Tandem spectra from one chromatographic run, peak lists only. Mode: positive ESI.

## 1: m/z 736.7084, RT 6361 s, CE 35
• [209.8854,50.64]
• [224.1209,42.06]
• [247.1572,41.76]
• [247.1734,38.47]
• [256.9242,39.62]
• [291.2262,46.24]
• [315.7326,70.41]
• [375.2887,42.25]
• [385.0526,41.33]
• [525.7675,49.19]
• [647.8403,39.03]
• [648.3867,42.51]
• [670.5253,44.06]
• [687.7482,45.00]
• [688.5889,45.18]
• [690.5184,43.81]
• [690.6500,100.00]
• [698.7581,41.46]

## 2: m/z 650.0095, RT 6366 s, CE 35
• [209.0107,39.11]
• [220.9446,35.16]
• [334.0254,36.21]
• [334.8632,100.00]
• [340.8296,30.03]
• [340.9289,29.39]
• [351.7088,36.50]
• [381.0487,81.01]
• [381.9920,44.07]
• [432.4065,34.81]
• [432.4866,30.37]
• [502.0725,33.33]
• [508.4608,28.93]
• [528.1882,33.30]
• [545.6887,31.52]
• [565.5210,34.38]
• [621.6163,28.42]
• [641.7947,28.54]

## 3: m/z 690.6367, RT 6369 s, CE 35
• [239.0168,29.63]
• [294.7616,29.27]
• [313.0841,28.93]
• [334.8504,100.00]
• [381.0351,97.18]
• [442.0541,27.40]
• [480.4214,32.09]
• [502.2708,79.09]
• [525.7745,25.46]
• [545.3033,36.36]
• [552.1143,27.14]
• [552.3688,25.73]
• [642.6101,28.18]
• [642.7986,33.50]
• [681.5507,38.42]

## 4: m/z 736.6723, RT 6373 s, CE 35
• [198.0301,26.07]
• [212.1066,24.24]
• [232.8252,32.40]
• [236.7372,27.61]
• [236.7524,23.67]
• [272.9698,23.71]
• [306.2715,23.85]
• [315.7112,42.11]
• [381.0284,53.08]
• [409.3780,25.46]
• [427.8171,24.85]
• [460.3974,28.37]
• [483.6533,24.05]
• [581.2940,25.10]
• [598.8109,33.45]
• [631.7251,25.54]
• [690.6028,100.00]
• [708.6765,26.37]

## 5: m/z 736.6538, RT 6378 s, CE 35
• [198.8679,55.80]
• [210.9414,50.00]
• [235.0295,62.82]
• [242.7383,62.66]
• [315.7185,100.00]
• [336.9099,49.51]
• [393.9534,56.41]
• [401.7711,57.87]
• [426.2972,49.19]
• [428.0391,58.20]
• [433.6873,48.17]
• [455.0319,55.44]
• [525.9189,56.74]
• [526.3226,75.73]
• [526.5320,50.24]
• [649.0049,66.15]
• [679.2524,49.80]
• [679.5244,53.73]

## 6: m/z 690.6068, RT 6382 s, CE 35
• [217.9715,27.56]
• [219.1555,34.11]
• [246.1730,42.19]
• [294.1114,24.22]
• [334.8564,43.97]
• [381.0438,27.12]
• [409.2639,40.53]
• [442.0354,44.90]
• [455.5303,26.27]
• [460.4543,33.30]
• [480.4685,67.82]
• [502.3037,40.72]
• [505.5459,26.71]
• [505.8330,25.44]
• [512.5125,25.76]
• [526.2268,100.00]
• [617.8115,25.32]
• [618.4007,30.83]

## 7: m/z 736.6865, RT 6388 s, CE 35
• [203.8331,25.27]
• [270.9352,29.71]
• [272.0688,43.58]
• [300.1695,27.91]
• [305.1169,33.98]
• [315.7288,45.83]
• [323.2749,28.56]
• [334.8609,83.94]
• [345.2060,26.56]
• [381.0484,61.96]
• [422.8195,25.59]
• [425.0121,52.88]
• [562.7765,31.42]
• [582.9826,31.27]
• [587.9225,30.13]
• [597.3575,28.49]
• [649.1512,38.62]
• [690.6380,100.00]

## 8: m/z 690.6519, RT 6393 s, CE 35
• [242.1856,14.62]
• [255.7439,32.93]
• [260.2970,14.62]
• [381.0535,38.09]
• [424.9525,23.44]
• [425.0164,30.35]
• [507.4750,17.14]
• [507.6028,18.92]
• [507.7024,20.25]
• [552.3046,17.26]
• [552.6353,15.88]
• [636.8148,16.80]
• [656.1548,20.29]
• [656.4191,15.43]
• [656.6489,14.86]
• [676.7440,19.69]
• [676.8268,23.25]
• [690.6496,100.00]

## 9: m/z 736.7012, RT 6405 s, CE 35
• [206.8292,40.94]
• [215.7717,25.62]
• [248.2978,30.89]
• [271.0951,42.09]
• [315.7235,53.61]
• [381.0449,70.84]
• [414.8378,26.61]
• [436.0735,32.71]
• [442.3251,35.64]
• [490.1635,28.30]
• [552.7001,28.22]
• [581.3374,28.19]
• [583.0922,27.74]
• [587.4961,29.23]
• [620.5234,29.29]
• [673.6633,26.80]
• [683.8947,36.57]
• [690.6268,100.00]

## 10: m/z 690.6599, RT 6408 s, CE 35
• [212.0320,57.28]
• [212.0483,55.62]
• [336.8590,46.17]
• [337.0585,42.80]
• [381.0444,100.00]
• [409.1339,39.77]
• [441.9992,58.79]
• [443.0497,41.72]
• [443.1846,39.11]
• [526.1139,48.32]
• [581.5703,72.71]
• [607.0134,41.06]
• [645.1389,38.82]
• [645.2228,38.11]
• [650.8498,36.52]
• [651.2048,40.92]
• [651.3817,46.56]
• [690.6509,89.75]

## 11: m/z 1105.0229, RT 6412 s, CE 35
• [394.6684,65.62]
• [394.7174,40.99]
• [460.2826,32.79]
• [460.4406,48.49]
• [488.2192,42.09]
• [499.1846,31.15]
• [499.5108,35.89]
• [499.6082,26.17]
• [502.2978,100.00]
• [527.0192,32.52]
• [527.1693,33.11]
• [553.2358,28.12]
• [581.2261,27.47]
• [649.8675,27.69]
• [736.7075,89.31]
• [850.0490,90.53]
• [903.6609,28.78]
• [1105.0259,78.37]

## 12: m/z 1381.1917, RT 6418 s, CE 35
• [381.0407,77.73]
• [453.2752,24.51]
• [453.3163,22.44]
• [480.4757,22.46]
• [502.2850,67.33]
• [504.2734,21.53]
• [528.5137,24.80]
• [569.1821,35.89]
• [613.5951,29.13]
• [646.8102,22.06]
• [646.9578,21.42]
• [647.1319,27.56]
• [690.6304,100.00]
• [849.9931,79.79]
• [890.8923,24.01]
• [943.4115,48.44]
• [1150.1212,22.90]
• [1210.7329,50.73]

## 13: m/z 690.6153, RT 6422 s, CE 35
• [230.2053,34.99]
• [230.2249,40.04]
• [260.7407,37.18]
• [315.7357,77.83]
• [334.8726,100.00]
• [377.2127,32.45]
• [380.3730,25.76]
• [380.3997,27.15]
• [381.0578,76.76]
• [416.0938,26.46]
• [460.2417,29.49]
• [460.4479,44.14]
• [513.0980,35.84]
• [544.7993,56.69]
• [613.6257,34.33]
• [649.4331,33.59]
• [687.3578,34.77]
• [687.4480,34.23]

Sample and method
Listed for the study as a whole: Petroselinum crispum, blank sample
Instrument: LTQ-FT (Thermo Fisher Scientific)
Run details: organism: Petroselinum crispum; tissue: shoot; treatment: greenhouse grown; cultivar: Paramount
Data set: LC-MS analysis of parsley
